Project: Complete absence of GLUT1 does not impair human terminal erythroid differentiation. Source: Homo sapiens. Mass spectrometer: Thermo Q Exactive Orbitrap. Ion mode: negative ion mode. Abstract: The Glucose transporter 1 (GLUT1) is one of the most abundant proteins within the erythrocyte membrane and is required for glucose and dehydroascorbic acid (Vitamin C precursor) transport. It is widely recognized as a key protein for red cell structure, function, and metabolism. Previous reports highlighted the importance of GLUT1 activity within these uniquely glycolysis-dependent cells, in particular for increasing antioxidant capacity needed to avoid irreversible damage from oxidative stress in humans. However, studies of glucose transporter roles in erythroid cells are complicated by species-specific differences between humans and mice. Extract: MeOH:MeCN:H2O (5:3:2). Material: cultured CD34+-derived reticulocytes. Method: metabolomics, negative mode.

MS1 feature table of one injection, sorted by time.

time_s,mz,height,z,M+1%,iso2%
268,162.9668,1.3e4,-,-,-
268,400.8678,2.2e3,-,-,-
268,134.0233,1.8e3,-,-,-
268,168.9720,1.5e3,-,-,-
269,140.9846,2.4e3,-,-,-
269,163.0389,2.1e3,-,-,-
269,803.1965,1.7e3,-,-,-
269,299.0437,1.5e3,-,-,-
269,141.0696,1.6e3,-,-,-
270,166.9827,1.9e3,-,-,-
270,214.8458,1.3e3,-,-,-
271,144.0653,1.5e3,-,-,-
271,194.9390,2.0e3,-,-,-
271,445.0844,1.4e3,-,-,-
271,163.0218,1.3e3,-,-,-
271,352.9454,1.3e3,-,-,-
272,120.8953,2.2e3,-,-,-
272,114.0545,1.9e3,-,-,-
272,312.8930,1.8e3,-,-,-
272,218.8948,1.7e3,-,-,-
272,186.9285,1.6e3,-,-,-
272,143.0337,1.4e3,-,-,-
272,176.8578,1.3e3,-,-,-
272,110.0345,1.3e3,-,-,-
272,164.0342,1.3e3,-,-,-
272,114.9326,2.3e4,-,-,-
272,258.9208,1.8e3,-,-,-
272,87.0436,1.8e3,-,-,-
272,804.1063,1.8e3,-,-,-
272,177.8879,1.4e3,-,-,-
273,118.9313,3.1e3,-,-,-
273,262.8525,1.8e3,-,-,-
273,133.0128,1.6e3,-,-,-
273,240.0635,2.8e3,-,-,-
273,90.0082,2.0e3,-,-,-
274,139.9093,1.5e3,-,-,-
274,314.8855,1.3e3,-,-,-
275,149.0596,1.3e3,-,-,-
275,140.9846,2.5e3,-,-,-
275,330.9164,1.4e3,-,-,-
275,805.1040,1.3e3,-,-,-
276,99.0071,1.9e3,-,-,-
276,153.0909,1.4e3,-,-,-
276,352.8624,1.4e3,-,-,-
276,165.0182,2.0e3,-,-,-
277,118.9254,7.2e3,-,-,-
277,116.0702,1.6e3,-,-,-
277,126.0546,1.3e3,-,-,-
277,254.8646,1.3e3,-,-,-
278,158.0811,1.7e3,-,-,-
278,641.1265,1.7e3,-,-,-
278,209.0036,1.5e3,-,-,-
278,91.0280,2.3e3,-,-,-
278,213.0551,1.8e3,-,-,-
278,264.8557,1.7e3,-,-,-
279,91.0204,1.4e4,-,-,-
279,118.9254,7.7e3,-,-,-
279,78.9173,5.2e3,-,-,-
279,216.0540,1.8e3,-,-,-
279,123.0549,1.8e3,-,-,-
279,284.2674,1.7e3,-,-,-
279,238.8353,1.6e3,-,-,-
279,281.2483,1.4e3,-,-,-
279,159.9380,1.3e3,-,-,-
279,163.0601,2.2e3,-,-,-
279,305.1971,1.8e3,-,-,-
279,234.9232,1.7e3,-,-,-
279,250.1444,1.6e3,-,-,-
279,241.8698,1.6e3,-,-,-
279,597.1197,1.6e3,-,-,-
279,288.9008,1.6e3,-,-,-
279,180.8893,1.4e3,-,-,-
280,231.0213,1.5e3,-,-,-
280,230.0453,1.5e3,-,-,-
280,197.9571,1.4e3,-,-,-
280,242.8669,1.3e3,-,-,-
280,260.8497,1.5e3,-,-,-
281,199.0967,1.9e3,-,-,-
281,258.9207,1.8e3,-,-,-
281,187.1329,1.6e3,-,-,-
281,220.9356,1.6e3,-,-,-
281,158.8919,1.0e4,-,-,-
281,132.9220,4.2e3,-,-,-
281,99.0072,2.0e3,-,-,-
281,141.0544,1.5e3,-,-,-
281,111.0436,1.4e3,-,-,-
282,672.0999,1.8e3,-,-,-
282,893.1554,1.7e3,-,-,-
282,227.1647,1.7e3,-,-,-
282,298.0465,1.6e3,-,-,-
283,324.9138,2.0e3,-,-,-
283,140.9767,1.8e3,-,-,-
283,163.0218,1.4e3,-,-,-
284,80.9152,5.4e3,-,-,-
284,256.8653,1.3e3,-,-,-
284,231.1749,2.4e3,-,-,-
285,122.0233,6.3e3,-,-,-
285,655.1588,3.8e3,-,-,-
285,523.0804,1.9e3,-,-,-
285,107.0235,1.3e3,-,-,-
